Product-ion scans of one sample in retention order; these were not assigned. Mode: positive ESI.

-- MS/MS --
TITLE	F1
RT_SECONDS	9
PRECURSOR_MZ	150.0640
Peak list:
77.038 (rel. 22)
95.049 (rel. 24)
99.003 (rel. 4)
105.034 (rel. 100)
106.037 (rel. 8)

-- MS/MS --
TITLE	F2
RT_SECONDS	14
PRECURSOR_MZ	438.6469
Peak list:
138.055 (rel. 100)
144.067 (rel. 29)
168.068 (rel. 25)
174.047 (rel. 28)
183.052 (rel. 57)
186.078 (rel. 29)
192.059 (rel. 24)
203.041 (rel. 34)
204.089 (rel. 25)
245.051 (rel. 95)
246.057 (rel. 23)
256.081 (rel. 26)
263.062 (rel. 83)
305.073 (rel. 29)

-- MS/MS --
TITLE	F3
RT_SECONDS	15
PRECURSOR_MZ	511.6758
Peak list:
185.044 (rel. 3)
331.101 (rel. 5)
347.096 (rel. 4)
365.107 (rel. 100)
366.110 (rel. 14)
367.113 (rel. 3)

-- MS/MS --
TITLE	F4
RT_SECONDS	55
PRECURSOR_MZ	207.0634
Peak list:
91.054 (rel. 13)
115.054 (rel. 23)
117.058 (rel. 21)
118.065 (rel. 100)
119.069 (rel. 14)
130.064 (rel. 20)
132.081 (rel. 45)
142.065 (rel. 32)
143.073 (rel. 55)
144.081 (rel. 53)
146.061 (rel. 79)
147.063 (rel. 14)
159.091 (rel. 23)
170.062 (rel. 14)

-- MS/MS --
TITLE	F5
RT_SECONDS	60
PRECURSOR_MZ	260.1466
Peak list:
107.086 (rel. 8)
118.046 (rel. 34)
125.097 (rel. 11)
127.052 (rel. 16)
144.063 (rel. 19)
151.071 (rel. 10)
162.083 (rel. 13)
171.086 (rel. 100)
173.050 (rel. 8)
180.091 (rel. 58)
191.059 (rel. 7)
199.065 (rel. 29)
217.076 (rel. 50)
235.086 (rel. 11)

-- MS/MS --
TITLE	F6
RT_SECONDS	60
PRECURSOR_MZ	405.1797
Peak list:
143.107 (rel. 4)
149.062 (rel. 4)
181.054 (rel. 13)
199.065 (rel. 53)
200.069 (rel. 4)
217.075 (rel. 100)
218.079 (rel. 10)
227.061 (rel. 13)
235.087 (rel. 30)
236.088 (rel. 4)
245.070 (rel. 80)
246.073 (rel. 9)
263.080 (rel. 46)
341.168 (rel. 7)

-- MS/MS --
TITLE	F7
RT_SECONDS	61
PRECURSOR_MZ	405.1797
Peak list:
125.097 (rel. 3)
149.061 (rel. 4)
163.078 (rel. 3)
181.053 (rel. 4)
199.065 (rel. 35)
200.068 (rel. 5)
217.076 (rel. 100)
218.080 (rel. 8)
227.060 (rel. 7)
235.086 (rel. 29)
245.070 (rel. 63)
246.075 (rel. 8)
263.081 (rel. 32)
341.169 (rel. 3)

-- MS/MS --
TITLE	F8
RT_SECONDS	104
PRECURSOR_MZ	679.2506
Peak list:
337.064 (rel. 4)
337.105 (rel. 58)
338.107 (rel. 9)
365.136 (rel. 100)
366.139 (rel. 27)

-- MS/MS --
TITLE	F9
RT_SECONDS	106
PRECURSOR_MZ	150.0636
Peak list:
77.037 (rel. 17)
95.047 (rel. 19)
97.969 (rel. 4)
105.033 (rel. 100)
106.047 (rel. 8)

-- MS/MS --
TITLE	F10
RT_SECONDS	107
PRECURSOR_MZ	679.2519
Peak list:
337.104 (rel. 44)
338.109 (rel. 8)
365.136 (rel. 100)
366.140 (rel. 16)

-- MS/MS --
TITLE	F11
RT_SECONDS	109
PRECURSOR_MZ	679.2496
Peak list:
337.104 (rel. 56)
338.108 (rel. 17)
365.136 (rel. 100)
366.139 (rel. 23)
367.142 (rel. 4)

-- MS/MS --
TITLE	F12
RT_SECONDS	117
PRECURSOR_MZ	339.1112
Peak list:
105.033 (rel. 27)
149.015 (rel. 4)
163.078 (rel. 18)
235.056 (rel. 5)
337.104 (rel. 100)

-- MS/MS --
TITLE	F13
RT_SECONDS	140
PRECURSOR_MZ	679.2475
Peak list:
337.104 (rel. 62)
338.110 (rel. 10)
365.135 (rel. 100)
366.139 (rel. 25)

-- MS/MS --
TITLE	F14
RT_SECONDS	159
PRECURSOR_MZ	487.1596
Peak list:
209.078 (rel. 35)
301.072 (rel. 100)
302.075 (rel. 19)
303.070 (rel. 6)

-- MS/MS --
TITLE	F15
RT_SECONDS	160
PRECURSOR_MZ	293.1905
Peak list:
81.068 (rel. 13)
84.081 (rel. 12)
99.041 (rel. 9)
101.023 (rel. 15)
102.090 (rel. 71)
123.116 (rel. 41)
128.105 (rel. 11)
145.049 (rel. 76)
146.026 (rel. 13)
193.137 (rel. 13)
202.107 (rel. 100)
203.111 (rel. 8)
217.078 (rel. 8)
275.142 (rel. 8)

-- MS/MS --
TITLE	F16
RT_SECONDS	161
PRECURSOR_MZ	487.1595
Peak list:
209.080 (rel. 45)
210.082 (rel. 6)
216.124 (rel. 5)
241.146 (rel. 4)
251.124 (rel. 4)
261.068 (rel. 8)
281.136 (rel. 6)
283.157 (rel. 4)
285.080 (rel. 5)
299.148 (rel. 6)
301.072 (rel. 100)
302.074 (rel. 19)
303.071 (rel. 7)
485.202 (rel. 5)

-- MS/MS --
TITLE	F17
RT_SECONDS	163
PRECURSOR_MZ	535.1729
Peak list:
181.050 (rel. 6)
227.091 (rel. 8)
251.123 (rel. 6)
261.063 (rel. 9)
277.104 (rel. 20)
279.120 (rel. 17)
281.133 (rel. 31)
282.143 (rel. 6)
283.115 (rel. 20)
283.152 (rel. 20)
285.078 (rel. 10)
337.105 (rel. 37)
365.139 (rel. 16)
535.171 (rel. 100)

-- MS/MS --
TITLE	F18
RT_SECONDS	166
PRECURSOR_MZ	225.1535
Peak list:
95.057 (rel. 6)
95.082 (rel. 3)
96.068 (rel. 33)
105.032 (rel. 5)
109.075 (rel. 10)
110.082 (rel. 5)
119.086 (rel. 4)
123.081 (rel. 5)
136.100 (rel. 3)
179.153 (rel. 30)
181.049 (rel. 5)
207.149 (rel. 100)
208.152 (rel. 13)
223.143 (rel. 4)

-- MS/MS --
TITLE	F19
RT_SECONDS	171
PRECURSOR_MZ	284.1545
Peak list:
97.063 (rel. 5)
105.032 (rel. 9)
107.049 (rel. 6)
109.065 (rel. 6)
123.044 (rel. 6)
135.080 (rel. 6)
145.050 (rel. 9)
167.070 (rel. 12)
215.024 (rel. 10)
233.064 (rel. 7)
265.139 (rel. 100)
266.145 (rel. 15)
282.140 (rel. 8)
284.154 (rel. 20)

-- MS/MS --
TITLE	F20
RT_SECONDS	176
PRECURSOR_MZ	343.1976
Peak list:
99.042 (rel. 5)
105.033 (rel. 89)
106.036 (rel. 6)
123.116 (rel. 18)
137.058 (rel. 7)
140.044 (rel. 5)
145.051 (rel. 13)
163.041 (rel. 4)
163.074 (rel. 100)
164.079 (rel. 9)
181.049 (rel. 32)
202.107 (rel. 32)
299.115 (rel. 6)
341.195 (rel. 6)

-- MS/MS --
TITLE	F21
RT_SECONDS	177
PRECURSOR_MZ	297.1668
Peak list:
91.051 (rel. 8)
105.035 (rel. 12)
149.061 (rel. 12)
159.066 (rel. 7)
163.077 (rel. 6)
168.135 (rel. 7)
197.015 (rel. 9)
199.113 (rel. 7)
215.021 (rel. 15)
261.155 (rel. 10)
279.165 (rel. 9)
280.176 (rel. 6)
295.153 (rel. 18)
297.166 (rel. 100)

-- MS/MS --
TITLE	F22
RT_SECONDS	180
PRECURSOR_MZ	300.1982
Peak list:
81.069 (rel. 26)
84.079 (rel. 17)
99.042 (rel. 22)
102.090 (rel. 100)
115.039 (rel. 16)
123.116 (rel. 58)
145.050 (rel. 54)
159.063 (rel. 30)
193.138 (rel. 14)
202.107 (rel. 99)
213.042 (rel. 27)
216.123 (rel. 34)
231.054 (rel. 45)
249.063 (rel. 35)

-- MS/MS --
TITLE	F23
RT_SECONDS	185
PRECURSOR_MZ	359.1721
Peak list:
95.046 (rel. 3)
99.046 (rel. 3)
105.033 (rel. 39)
163.074 (rel. 47)
164.075 (rel. 5)
177.049 (rel. 3)
181.051 (rel. 7)
199.065 (rel. 35)
215.059 (rel. 8)
217.074 (rel. 80)
221.074 (rel. 3)
233.072 (rel. 7)
235.084 (rel. 100)
236.089 (rel. 8)

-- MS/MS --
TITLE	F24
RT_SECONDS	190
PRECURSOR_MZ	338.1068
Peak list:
86.095 (rel. 32)
105.031 (rel. 47)
121.062 (rel. 28)
137.096 (rel. 25)
154.049 (rel. 63)
180.065 (rel. 23)
181.052 (rel. 37)
197.008 (rel. 35)
215.022 (rel. 24)
217.074 (rel. 32)
232.073 (rel. 27)
249.114 (rel. 23)
319.149 (rel. 34)
338.109 (rel. 100)

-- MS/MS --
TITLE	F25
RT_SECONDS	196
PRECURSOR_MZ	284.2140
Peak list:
70.064 (rel. 100)
71.068 (rel. 13)
109.063 (rel. 8)
112.086 (rel. 27)
123.041 (rel. 14)
146.995 (rel. 7)
149.062 (rel. 7)
153.052 (rel. 7)
181.049 (rel. 28)
182.050 (rel. 11)
197.010 (rel. 9)
219.021 (rel. 8)
237.028 (rel. 10)
265.141 (rel. 17)

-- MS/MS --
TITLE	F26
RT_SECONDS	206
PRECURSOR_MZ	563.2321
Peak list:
227.060 (rel. 3)
245.069 (rel. 14)
247.092 (rel. 7)
263.078 (rel. 25)
267.155 (rel. 9)
301.094 (rel. 38)
302.097 (rel. 6)
305.134 (rel. 3)
319.104 (rel. 100)
320.107 (rel. 15)
321.123 (rel. 3)
337.104 (rel. 4)
563.231 (rel. 7)

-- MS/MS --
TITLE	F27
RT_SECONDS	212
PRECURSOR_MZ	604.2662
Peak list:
227.058 (rel. 6)
245.068 (rel. 25)
263.079 (rel. 59)
264.082 (rel. 6)
281.089 (rel. 4)
415.161 (rel. 100)
416.164 (rel. 21)
417.164 (rel. 4)
433.170 (rel. 5)

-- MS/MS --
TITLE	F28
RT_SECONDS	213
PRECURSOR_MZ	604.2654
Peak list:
227.058 (rel. 7)
245.068 (rel. 29)
263.079 (rel. 66)
264.081 (rel. 6)
281.089 (rel. 5)
415.160 (rel. 100)
416.163 (rel. 20)
417.164 (rel. 4)
433.169 (rel. 5)

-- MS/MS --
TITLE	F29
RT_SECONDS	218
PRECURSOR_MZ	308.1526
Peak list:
97.062 (rel. 24)
105.029 (rel. 27)
109.064 (rel. 16)
121.100 (rel. 19)
125.061 (rel. 20)
135.075 (rel. 17)
137.057 (rel. 17)
149.094 (rel. 29)
167.069 (rel. 17)
197.013 (rel. 17)
215.021 (rel. 20)
289.145 (rel. 49)
291.207 (rel. 22)
308.153 (rel. 100)

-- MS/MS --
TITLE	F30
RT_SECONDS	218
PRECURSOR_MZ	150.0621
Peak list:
77.037 (rel. 14)
94.063 (rel. 5)
95.048 (rel. 25)
103.052 (rel. 3)
105.033 (rel. 100)
106.046 (rel. 4)

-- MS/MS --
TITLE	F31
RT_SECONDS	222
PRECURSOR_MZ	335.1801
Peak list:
105.032 (rel. 81)
145.016 (rel. 8)
149.058 (rel. 18)
160.990 (rel. 9)
163.026 (rel. 19)
179.001 (rel. 18)
181.037 (rel. 12)
197.011 (rel. 36)
207.053 (rel. 14)
215.021 (rel. 55)
225.063 (rel. 10)
230.069 (rel. 100)
267.052 (rel. 33)
285.062 (rel. 46)

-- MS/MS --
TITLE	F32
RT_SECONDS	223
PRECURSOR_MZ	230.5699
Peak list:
77.037 (rel. 9)
95.048 (rel. 12)
105.032 (rel. 100)
106.036 (rel. 10)
117.000 (rel. 4)
149.059 (rel. 46)
150.062 (rel. 7)
160.990 (rel. 19)
163.027 (rel. 6)
179.000 (rel. 38)
197.011 (rel. 69)
198.014 (rel. 5)
215.021 (rel. 100)
216.025 (rel. 9)

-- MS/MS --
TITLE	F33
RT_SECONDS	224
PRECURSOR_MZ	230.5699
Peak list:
77.037 (rel. 11)
95.048 (rel. 13)
105.032 (rel. 100)
106.036 (rel. 11)
119.000 (rel. 5)
149.058 (rel. 42)
150.062 (rel. 8)
160.990 (rel. 18)
163.027 (rel. 7)
179.000 (rel. 40)
197.011 (rel. 73)
198.015 (rel. 6)
215.021 (rel. 97)
216.025 (rel. 8)

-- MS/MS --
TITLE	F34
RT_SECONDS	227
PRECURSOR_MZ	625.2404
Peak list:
181.048 (rel. 36)
182.052 (rel. 3)
265.141 (rel. 7)
455.983 (rel. 3)
477.985 (rel. 4)
539.999 (rel. 12)
558.010 (rel. 4)
622.021 (rel. 100)
623.024 (rel. 24)

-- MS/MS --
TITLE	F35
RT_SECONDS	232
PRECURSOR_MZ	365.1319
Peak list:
105.030 (rel. 15)
149.020 (rel. 17)
149.060 (rel. 17)
179.001 (rel. 27)
197.011 (rel. 41)
215.022 (rel. 76)
251.123 (rel. 100)
265.138 (rel. 12)
267.053 (rel. 20)
293.130 (rel. 15)
347.180 (rel. 12)
349.196 (rel. 55)
363.175 (rel. 25)
365.135 (rel. 69)

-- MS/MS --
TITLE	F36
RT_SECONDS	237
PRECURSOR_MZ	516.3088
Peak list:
89.058 (rel. 13)
105.036 (rel. 3)
133.085 (rel. 14)
135.115 (rel. 5)
211.168 (rel. 6)
233.079 (rel. 5)
249.141 (rel. 4)
285.062 (rel. 6)
293.168 (rel. 4)
303.116 (rel. 5)
303.156 (rel. 4)
305.133 (rel. 100)
306.139 (rel. 17)
307.150 (rel. 6)

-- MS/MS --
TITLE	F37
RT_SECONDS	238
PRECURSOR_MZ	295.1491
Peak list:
99.041 (rel. 8)
105.032 (rel. 6)
109.062 (rel. 7)
123.079 (rel. 6)
135.080 (rel. 8)
149.093 (rel. 10)
160.990 (rel. 7)
179.001 (rel. 17)
197.011 (rel. 29)
215.021 (rel. 31)
259.086 (rel. 8)
275.053 (rel. 7)
276.195 (rel. 14)
295.149 (rel. 100)

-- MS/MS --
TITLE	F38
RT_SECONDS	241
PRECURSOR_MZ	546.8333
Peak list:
89.058 (rel. 5)
133.083 (rel. 4)
233.077 (rel. 15)
335.176 (rel. 3)
337.101 (rel. 100)
338.104 (rel. 14)

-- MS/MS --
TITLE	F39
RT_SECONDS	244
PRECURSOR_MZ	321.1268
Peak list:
105.031 (rel. 8)
109.065 (rel. 5)
123.042 (rel. 13)
131.080 (rel. 6)
135.116 (rel. 6)
203.055 (rel. 5)
227.057 (rel. 5)
243.085 (rel. 5)
305.173 (rel. 6)
306.206 (rel. 5)
319.111 (rel. 6)
319.150 (rel. 5)
319.199 (rel. 6)
321.128 (rel. 100)

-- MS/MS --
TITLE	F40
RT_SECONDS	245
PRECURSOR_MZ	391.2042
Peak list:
105.032 (rel. 4)
109.063 (rel. 6)
119.084 (rel. 4)
133.098 (rel. 4)
137.092 (rel. 4)
149.022 (rel. 5)
149.061 (rel. 5)
167.068 (rel. 5)
199.088 (rel. 4)
231.117 (rel. 4)
233.077 (rel. 4)
373.198 (rel. 17)
389.189 (rel. 13)
391.206 (rel. 100)

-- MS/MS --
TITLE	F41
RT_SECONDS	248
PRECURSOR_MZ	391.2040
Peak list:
95.082 (rel. 6)
105.033 (rel. 6)
157.083 (rel. 7)
163.113 (rel. 5)
184.073 (rel. 14)
199.096 (rel. 6)
213.107 (rel. 9)
227.128 (rel. 5)
229.093 (rel. 7)
251.123 (rel. 6)
373.199 (rel. 14)
389.188 (rel. 12)
389.245 (rel. 7)
391.206 (rel. 100)

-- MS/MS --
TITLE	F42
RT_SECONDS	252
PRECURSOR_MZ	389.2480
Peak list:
125.095 (rel. 4)
145.101 (rel. 4)
157.100 (rel. 6)
159.115 (rel. 5)
197.131 (rel. 4)
199.147 (rel. 3)
211.146 (rel. 4)
227.126 (rel. 4)
245.138 (rel. 4)
335.229 (rel. 7)
353.243 (rel. 15)
354.248 (rel. 4)
371.253 (rel. 8)
389.247 (rel. 100)

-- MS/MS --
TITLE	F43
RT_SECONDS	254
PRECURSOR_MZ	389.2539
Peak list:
123.080 (rel. 12)
145.100 (rel. 16)
149.058 (rel. 13)
155.105 (rel. 18)
157.099 (rel. 12)
169.100 (rel. 14)
211.145 (rel. 20)
217.079 (rel. 100)
233.095 (rel. 16)
235.092 (rel. 49)
247.084 (rel. 22)
335.235 (rel. 15)
353.247 (rel. 42)
371.254 (rel. 14)

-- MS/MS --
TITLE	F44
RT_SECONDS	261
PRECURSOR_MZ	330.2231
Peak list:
105.032 (rel. 23)
106.035 (rel. 3)
125.059 (rel. 9)
127.109 (rel. 4)
149.058 (rel. 100)
150.063 (rel. 6)
181.121 (rel. 4)
191.106 (rel. 5)
209.115 (rel. 17)
295.190 (rel. 3)

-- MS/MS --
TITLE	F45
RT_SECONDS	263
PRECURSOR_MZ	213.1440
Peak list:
77.036 (rel. 7)
81.069 (rel. 4)
93.069 (rel. 4)
95.047 (rel. 11)
105.031 (rel. 100)
105.069 (rel. 4)
106.035 (rel. 7)
135.113 (rel. 3)
149.058 (rel. 33)
150.062 (rel. 4)

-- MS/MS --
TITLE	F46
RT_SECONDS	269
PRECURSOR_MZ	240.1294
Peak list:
77.036 (rel. 4)
95.047 (rel. 9)
105.032 (rel. 100)
106.035 (rel. 12)
163.074 (rel. 20)

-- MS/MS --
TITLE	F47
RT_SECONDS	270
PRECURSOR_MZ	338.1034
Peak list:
95.084 (rel. 25)
105.032 (rel. 100)
107.086 (rel. 27)
123.081 (rel. 37)
125.057 (rel. 31)
137.057 (rel. 28)
149.057 (rel. 31)
149.094 (rel. 24)
167.068 (rel. 31)
197.012 (rel. 40)
215.021 (rel. 57)
219.055 (rel. 22)
336.184 (rel. 66)
338.104 (rel. 98)

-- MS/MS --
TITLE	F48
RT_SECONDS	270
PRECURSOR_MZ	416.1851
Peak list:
99.041 (rel. 12)
105.031 (rel. 32)
111.077 (rel. 7)
123.079 (rel. 7)
145.048 (rel. 8)
149.058 (rel. 100)
149.094 (rel. 9)
150.062 (rel. 12)
151.067 (rel. 7)
151.110 (rel. 7)
209.114 (rel. 9)
215.020 (rel. 12)
261.106 (rel. 7)
335.176 (rel. 7)

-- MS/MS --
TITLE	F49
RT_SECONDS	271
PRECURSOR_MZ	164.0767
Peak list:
77.037 (rel. 20)
95.047 (rel. 30)
105.033 (rel. 100)
106.037 (rel. 8)

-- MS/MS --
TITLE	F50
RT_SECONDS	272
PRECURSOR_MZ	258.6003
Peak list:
77.037 (rel. 4)
95.048 (rel. 5)
105.032 (rel. 100)
106.035 (rel. 11)
133.016 (rel. 4)
160.989 (rel. 11)
163.074 (rel. 41)
164.077 (rel. 5)
178.999 (rel. 28)
197.010 (rel. 50)
211.025 (rel. 5)
215.020 (rel. 66)
216.025 (rel. 4)
229.037 (rel. 4)

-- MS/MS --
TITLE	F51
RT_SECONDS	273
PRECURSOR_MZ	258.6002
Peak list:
77.037 (rel. 4)
105.032 (rel. 100)
106.035 (rel. 7)
160.990 (rel. 13)
163.074 (rel. 35)
164.076 (rel. 7)
179.000 (rel. 30)
197.010 (rel. 53)
198.014 (rel. 4)
209.064 (rel. 4)
211.026 (rel. 7)
215.020 (rel. 70)
216.025 (rel. 8)
233.031 (rel. 6)

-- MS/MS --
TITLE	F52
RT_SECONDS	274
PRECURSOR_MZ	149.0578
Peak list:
77.036 (rel. 27)
95.047 (rel. 49)
96.049 (rel. 7)
105.005 (rel. 4)
105.034 (rel. 100)
106.036 (rel. 10)
149.057 (rel. 24)

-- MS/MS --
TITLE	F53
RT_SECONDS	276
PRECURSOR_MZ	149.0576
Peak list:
77.036 (rel. 25)
95.047 (rel. 24)
96.050 (rel. 4)
105.032 (rel. 100)
106.035 (rel. 11)
149.058 (rel. 21)

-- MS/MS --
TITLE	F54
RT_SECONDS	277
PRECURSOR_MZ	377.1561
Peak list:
105.031 (rel. 21)
145.068 (rel. 7)
160.989 (rel. 10)
178.999 (rel. 19)
191.058 (rel. 9)
197.010 (rel. 41)
197.081 (rel. 23)
206.086 (rel. 10)
209.065 (rel. 11)
215.020 (rel. 63)
258.098 (rel. 100)
277.072 (rel. 9)
295.081 (rel. 52)
313.092 (rel. 27)

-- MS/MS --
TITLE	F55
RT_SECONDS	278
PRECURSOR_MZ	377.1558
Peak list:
105.032 (rel. 25)
145.068 (rel. 10)
160.989 (rel. 11)
178.999 (rel. 29)
191.056 (rel. 9)
197.009 (rel. 46)
197.081 (rel. 25)
206.086 (rel. 11)
209.066 (rel. 12)
215.020 (rel. 74)
258.098 (rel. 100)
277.071 (rel. 9)
295.081 (rel. 53)
313.091 (rel. 28)

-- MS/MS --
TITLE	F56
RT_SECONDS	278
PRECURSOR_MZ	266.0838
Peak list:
105.032 (rel. 60)
130.976 (rel. 9)
146.971 (rel. 11)
148.989 (rel. 14)
150.982 (rel. 100)
168.992 (rel. 52)
194.969 (rel. 8)
197.010 (rel. 9)
207.027 (rel. 7)
209.024 (rel. 29)
212.981 (rel. 36)
215.023 (rel. 9)
230.991 (rel. 15)
253.010 (rel. 30)

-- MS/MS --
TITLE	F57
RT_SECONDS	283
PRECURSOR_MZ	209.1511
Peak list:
77.035 (rel. 5)
95.048 (rel. 12)
105.032 (rel. 100)
105.067 (rel. 6)
109.062 (rel. 4)
109.098 (rel. 3)
123.078 (rel. 6)
133.098 (rel. 4)
149.032 (rel. 3)
149.058 (rel. 49)

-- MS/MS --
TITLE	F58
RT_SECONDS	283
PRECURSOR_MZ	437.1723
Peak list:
105.065 (rel. 5)
117.068 (rel. 6)
131.084 (rel. 6)
133.100 (rel. 5)
149.059 (rel. 5)
157.101 (rel. 6)
163.072 (rel. 5)
175.109 (rel. 10)
215.019 (rel. 6)
249.139 (rel. 5)
317.132 (rel. 11)
377.153 (rel. 20)
417.251 (rel. 12)
435.264 (rel. 100)

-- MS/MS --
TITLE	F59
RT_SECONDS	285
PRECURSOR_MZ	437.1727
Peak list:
377.150 (rel. 3)
435.156 (rel. 100)
435.265 (rel. 15)
437.169 (rel. 7)

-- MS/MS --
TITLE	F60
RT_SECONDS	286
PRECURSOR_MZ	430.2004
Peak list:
105.032 (rel. 14)
113.057 (rel. 4)
115.036 (rel. 4)
123.079 (rel. 3)
131.085 (rel. 4)
133.098 (rel. 6)
149.057 (rel. 100)
150.062 (rel. 7)
159.064 (rel. 5)
175.109 (rel. 12)
225.109 (rel. 4)
227.126 (rel. 4)
235.130 (rel. 28)
247.114 (rel. 4)

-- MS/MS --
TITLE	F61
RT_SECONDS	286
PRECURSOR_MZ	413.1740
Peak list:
95.046 (rel. 4)
105.031 (rel. 23)
107.083 (rel. 5)
115.037 (rel. 5)
117.068 (rel. 4)
125.094 (rel. 5)
131.083 (rel. 4)
133.101 (rel. 5)
149.058 (rel. 100)
150.061 (rel. 10)
157.098 (rel. 4)
175.109 (rel. 9)
193.084 (rel. 5)
235.129 (rel. 8)

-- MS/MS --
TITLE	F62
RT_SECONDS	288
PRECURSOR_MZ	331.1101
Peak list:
105.032 (rel. 26)
149.058 (rel. 100)
150.061 (rel. 10)
331.110 (rel. 17)

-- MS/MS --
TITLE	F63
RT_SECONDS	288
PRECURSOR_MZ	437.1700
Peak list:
125.094 (rel. 15)
126.096 (rel. 8)
175.109 (rel. 18)
190.113 (rel. 11)
227.125 (rel. 9)
228.129 (rel. 14)
235.129 (rel. 30)
245.134 (rel. 13)
246.138 (rel. 15)
377.151 (rel. 26)
435.156 (rel. 100)
435.230 (rel. 15)
435.263 (rel. 17)
437.169 (rel. 13)

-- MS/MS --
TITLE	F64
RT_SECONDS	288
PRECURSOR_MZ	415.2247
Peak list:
79.053 (rel. 7)
83.084 (rel. 12)
97.099 (rel. 47)
107.083 (rel. 17)
125.094 (rel. 100)
133.100 (rel. 7)
143.105 (rel. 10)
149.058 (rel. 26)
153.089 (rel. 16)
171.099 (rel. 40)
189.109 (rel. 47)
227.124 (rel. 32)
261.107 (rel. 9)
415.225 (rel. 38)

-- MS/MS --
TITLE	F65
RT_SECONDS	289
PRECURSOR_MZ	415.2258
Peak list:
83.083 (rel. 28)
97.099 (rel. 50)
105.032 (rel. 9)
107.084 (rel. 19)
125.094 (rel. 100)
135.078 (rel. 13)
143.105 (rel. 9)
149.058 (rel. 18)
171.099 (rel. 27)
189.110 (rel. 42)
227.124 (rel. 30)
259.092 (rel. 9)
261.107 (rel. 16)
415.226 (rel. 31)

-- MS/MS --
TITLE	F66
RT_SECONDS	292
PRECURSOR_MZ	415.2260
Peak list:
81.068 (rel. 8)
83.083 (rel. 19)
97.099 (rel. 63)
98.102 (rel. 7)
107.084 (rel. 26)
125.094 (rel. 100)
126.096 (rel. 9)
135.078 (rel. 13)
143.105 (rel. 7)
153.088 (rel. 9)
171.100 (rel. 35)
189.108 (rel. 42)
227.124 (rel. 57)
415.225 (rel. 27)

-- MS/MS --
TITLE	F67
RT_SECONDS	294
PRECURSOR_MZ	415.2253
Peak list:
83.083 (rel. 9)
97.099 (rel. 62)
105.031 (rel. 11)
107.084 (rel. 29)
125.094 (rel. 100)
126.098 (rel. 8)
135.078 (rel. 16)
153.088 (rel. 11)
171.100 (rel. 30)
175.110 (rel. 14)
189.109 (rel. 40)
227.126 (rel. 45)
263.072 (rel. 8)
415.226 (rel. 37)

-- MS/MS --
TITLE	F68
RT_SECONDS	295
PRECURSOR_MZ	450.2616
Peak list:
97.101 (rel. 10)
105.031 (rel. 8)
107.085 (rel. 8)
125.094 (rel. 44)
171.099 (rel. 19)
189.109 (rel. 29)
227.125 (rel. 100)
228.127 (rel. 10)
245.068 (rel. 9)
245.135 (rel. 48)
397.221 (rel. 13)
415.229 (rel. 23)
447.228 (rel. 18)
448.229 (rel. 9)

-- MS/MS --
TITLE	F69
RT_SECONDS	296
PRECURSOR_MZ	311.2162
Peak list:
97.062 (rel. 9)
105.031 (rel. 48)
111.081 (rel. 7)
125.058 (rel. 7)
125.094 (rel. 7)
141.089 (rel. 7)
147.116 (rel. 10)
149.058 (rel. 100)
149.095 (rel. 11)
165.092 (rel. 7)
197.009 (rel. 6)
215.021 (rel. 6)
235.084 (rel. 7)
293.206 (rel. 7)

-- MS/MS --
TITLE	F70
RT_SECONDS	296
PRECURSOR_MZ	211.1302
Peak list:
77.036 (rel. 6)
95.047 (rel. 11)
105.031 (rel. 100)
105.071 (rel. 4)
106.037 (rel. 6)
149.057 (rel. 55)
150.061 (rel. 4)

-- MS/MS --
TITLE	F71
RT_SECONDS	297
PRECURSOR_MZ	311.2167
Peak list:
95.049 (rel. 7)
105.031 (rel. 33)
107.084 (rel. 12)
123.078 (rel. 11)
125.057 (rel. 15)
133.100 (rel. 7)
137.093 (rel. 9)
149.058 (rel. 100)
161.094 (rel. 7)
165.088 (rel. 8)
197.011 (rel. 8)
215.022 (rel. 7)
217.073 (rel. 7)
235.081 (rel. 23)

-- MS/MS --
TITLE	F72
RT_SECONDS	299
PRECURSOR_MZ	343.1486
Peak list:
79.051 (rel. 5)
81.067 (rel. 4)
93.070 (rel. 5)
105.031 (rel. 100)
106.035 (rel. 4)
123.079 (rel. 7)
135.039 (rel. 5)
139.074 (rel. 4)
149.058 (rel. 14)
157.094 (rel. 4)
163.073 (rel. 100)
164.074 (rel. 7)
179.070 (rel. 10)
215.019 (rel. 12)

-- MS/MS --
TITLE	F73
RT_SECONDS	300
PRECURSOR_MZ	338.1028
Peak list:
95.045 (rel. 20)
99.041 (rel. 35)
105.030 (rel. 35)
107.082 (rel. 28)
110.058 (rel. 34)
149.057 (rel. 100)
149.093 (rel. 23)
151.071 (rel. 25)
163.075 (rel. 27)
167.127 (rel. 23)
168.135 (rel. 100)
215.019 (rel. 50)
336.181 (rel. 21)
338.107 (rel. 94)

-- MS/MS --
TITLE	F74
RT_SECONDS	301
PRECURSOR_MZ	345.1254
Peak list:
67.053 (rel. 4)
95.084 (rel. 5)
105.031 (rel. 100)
105.068 (rel. 4)
106.034 (rel. 4)
109.099 (rel. 5)
135.114 (rel. 4)
139.109 (rel. 5)
149.059 (rel. 5)
163.073 (rel. 88)
164.074 (rel. 8)
178.998 (rel. 6)
197.011 (rel. 8)
345.123 (rel. 7)

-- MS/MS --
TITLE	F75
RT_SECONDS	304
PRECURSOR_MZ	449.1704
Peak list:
97.099 (rel. 4)
125.094 (rel. 6)
139.109 (rel. 6)
189.109 (rel. 3)
203.123 (rel. 4)
227.123 (rel. 7)
241.140 (rel. 5)
245.136 (rel. 6)
259.148 (rel. 4)
333.089 (rel. 31)
334.092 (rel. 4)
411.229 (rel. 3)
447.230 (rel. 6)
449.170 (rel. 100)

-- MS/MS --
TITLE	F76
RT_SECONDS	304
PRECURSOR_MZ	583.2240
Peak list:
143.082 (rel. 26)
159.115 (rel. 10)
201.124 (rel. 23)
202.130 (rel. 7)
261.143 (rel. 6)
267.156 (rel. 7)
343.147 (rel. 12)
403.165 (rel. 20)
404.169 (rel. 8)
463.185 (rel. 47)
464.190 (rel. 11)
523.205 (rel. 72)
524.208 (rel. 18)
583.225 (rel. 100)

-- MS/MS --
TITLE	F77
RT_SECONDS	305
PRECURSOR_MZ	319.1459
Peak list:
105.032 (rel. 16)
109.065 (rel. 5)
137.060 (rel. 5)
149.058 (rel. 9)
150.063 (rel. 10)
151.063 (rel. 11)
197.008 (rel. 8)
197.110 (rel. 14)
215.021 (rel. 9)
273.169 (rel. 4)
317.161 (rel. 4)
319.146 (rel. 100)

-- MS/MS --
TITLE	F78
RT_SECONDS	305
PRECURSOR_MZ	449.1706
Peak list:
105.033 (rel. 5)
105.068 (rel. 6)
125.095 (rel. 4)
133.063 (rel. 44)
134.065 (rel. 5)
139.109 (rel. 5)
203.126 (rel. 5)
229.065 (rel. 20)
249.143 (rel. 4)
333.090 (rel. 16)
351.202 (rel. 4)
447.229 (rel. 17)
447.275 (rel. 13)
449.169 (rel. 100)

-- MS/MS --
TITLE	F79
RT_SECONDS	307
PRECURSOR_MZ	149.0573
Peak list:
77.037 (rel. 22)
95.047 (rel. 33)
105.033 (rel. 100)
106.033 (rel. 8)
122.015 (rel. 4)
149.058 (rel. 19)

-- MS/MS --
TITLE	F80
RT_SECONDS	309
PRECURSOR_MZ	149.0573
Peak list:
77.036 (rel. 19)
95.047 (rel. 30)
105.033 (rel. 100)
106.035 (rel. 11)
149.056 (rel. 11)

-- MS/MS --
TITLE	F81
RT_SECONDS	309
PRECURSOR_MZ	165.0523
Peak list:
77.037 (rel. 10)
84.959 (rel. 6)
95.045 (rel. 13)
105.031 (rel. 37)
106.044 (rel. 4)
107.077 (rel. 4)
111.041 (rel. 9)
121.027 (rel. 100)
122.031 (rel. 7)
165.052 (rel. 14)

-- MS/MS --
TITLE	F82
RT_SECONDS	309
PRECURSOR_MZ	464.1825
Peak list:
105.032 (rel. 14)
133.099 (rel. 4)
149.021 (rel. 35)
149.057 (rel. 100)
150.061 (rel. 13)
193.046 (rel. 3)
193.082 (rel. 8)
227.125 (rel. 4)
233.072 (rel. 3)
249.104 (rel. 3)
277.064 (rel. 5)
461.211 (rel. 3)
461.239 (rel. 4)
462.267 (rel. 4)

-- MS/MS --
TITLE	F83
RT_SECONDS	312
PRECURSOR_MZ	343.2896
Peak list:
105.031 (rel. 25)
163.073 (rel. 27)
183.172 (rel. 5)
240.229 (rel. 100)
241.232 (rel. 15)

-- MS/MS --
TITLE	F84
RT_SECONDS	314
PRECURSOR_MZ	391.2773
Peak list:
95.084 (rel. 11)
105.031 (rel. 13)
107.084 (rel. 22)
145.099 (rel. 19)
147.115 (rel. 16)
149.057 (rel. 15)
159.116 (rel. 28)
161.132 (rel. 22)
199.146 (rel. 14)
213.161 (rel. 32)
215.018 (rel. 17)
259.165 (rel. 12)
355.258 (rel. 100)
356.261 (rel. 19)

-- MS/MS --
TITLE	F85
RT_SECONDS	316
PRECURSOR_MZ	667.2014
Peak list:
143.081 (rel. 11)
169.100 (rel. 23)
227.139 (rel. 54)
287.159 (rel. 20)
335.178 (rel. 14)
337.098 (rel. 100)
338.102 (rel. 16)
353.092 (rel. 83)
353.186 (rel. 13)
354.095 (rel. 15)
489.197 (rel. 19)
549.219 (rel. 49)
609.238 (rel. 91)
610.243 (rel. 28)

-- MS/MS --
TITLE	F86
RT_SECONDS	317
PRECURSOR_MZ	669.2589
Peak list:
169.098 (rel. 13)
227.140 (rel. 24)
287.160 (rel. 8)
337.099 (rel. 34)
338.101 (rel. 6)
353.092 (rel. 29)
369.158 (rel. 8)
429.181 (rel. 12)
489.201 (rel. 16)
549.219 (rel. 32)
550.224 (rel. 10)
609.238 (rel. 61)
610.245 (rel. 19)
669.259 (rel. 100)

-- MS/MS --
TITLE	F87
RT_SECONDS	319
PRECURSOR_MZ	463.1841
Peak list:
107.082 (rel. 2)
125.093 (rel. 2)
149.058 (rel. 3)
219.108 (rel. 2)
223.094 (rel. 2)
233.077 (rel. 4)
245.139 (rel. 2)
267.053 (rel. 2)
317.166 (rel. 2)
347.103 (rel. 15)
348.108 (rel. 3)
461.243 (rel. 5)
461.281 (rel. 4)
463.185 (rel. 100)

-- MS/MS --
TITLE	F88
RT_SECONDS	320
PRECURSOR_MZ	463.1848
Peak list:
109.100 (rel. 1)
149.060 (rel. 3)
215.020 (rel. 1)
233.074 (rel. 5)
275.120 (rel. 1)
341.150 (rel. 1)
347.105 (rel. 16)
348.080 (rel. 1)
348.110 (rel. 4)
443.268 (rel. 1)
461.203 (rel. 1)
461.245 (rel. 4)
461.287 (rel. 2)
463.184 (rel. 100)

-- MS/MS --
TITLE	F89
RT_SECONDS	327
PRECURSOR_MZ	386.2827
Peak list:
81.068 (rel. 13)
83.083 (rel. 9)
85.027 (rel. 6)
95.083 (rel. 51)
97.096 (rel. 6)
109.098 (rel. 41)
110.103 (rel. 4)
123.114 (rel. 11)
144.101 (rel. 17)
165.162 (rel. 27)
166.165 (rel. 4)
183.172 (rel. 34)
327.212 (rel. 6)
386.282 (rel. 100)

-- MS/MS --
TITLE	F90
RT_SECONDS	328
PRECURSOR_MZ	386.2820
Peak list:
81.067 (rel. 14)
83.083 (rel. 11)
85.027 (rel. 6)
95.083 (rel. 48)
96.087 (rel. 4)
97.099 (rel. 7)
109.099 (rel. 50)
123.114 (rel. 17)
144.099 (rel. 16)
149.056 (rel. 5)
165.161 (rel. 22)
183.172 (rel. 29)
215.018 (rel. 8)
386.282 (rel. 100)

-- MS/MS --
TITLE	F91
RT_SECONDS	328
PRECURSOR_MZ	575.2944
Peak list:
125.094 (rel. 16)
189.109 (rel. 14)
199.092 (rel. 10)
213.107 (rel. 11)
227.125 (rel. 36)
261.105 (rel. 70)
262.108 (rel. 8)
335.082 (rel. 17)
337.097 (rel. 100)
338.103 (rel. 18)
365.128 (rel. 33)
387.194 (rel. 13)
397.212 (rel. 8)
415.227 (rel. 8)

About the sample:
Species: Homo sapiens
MS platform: maXis
Preparation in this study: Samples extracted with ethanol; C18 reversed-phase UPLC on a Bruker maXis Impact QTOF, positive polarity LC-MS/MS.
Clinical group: healthy late preterm infant
Method: C18 RP-UPLC maXis Impact positive mode
Material: feces
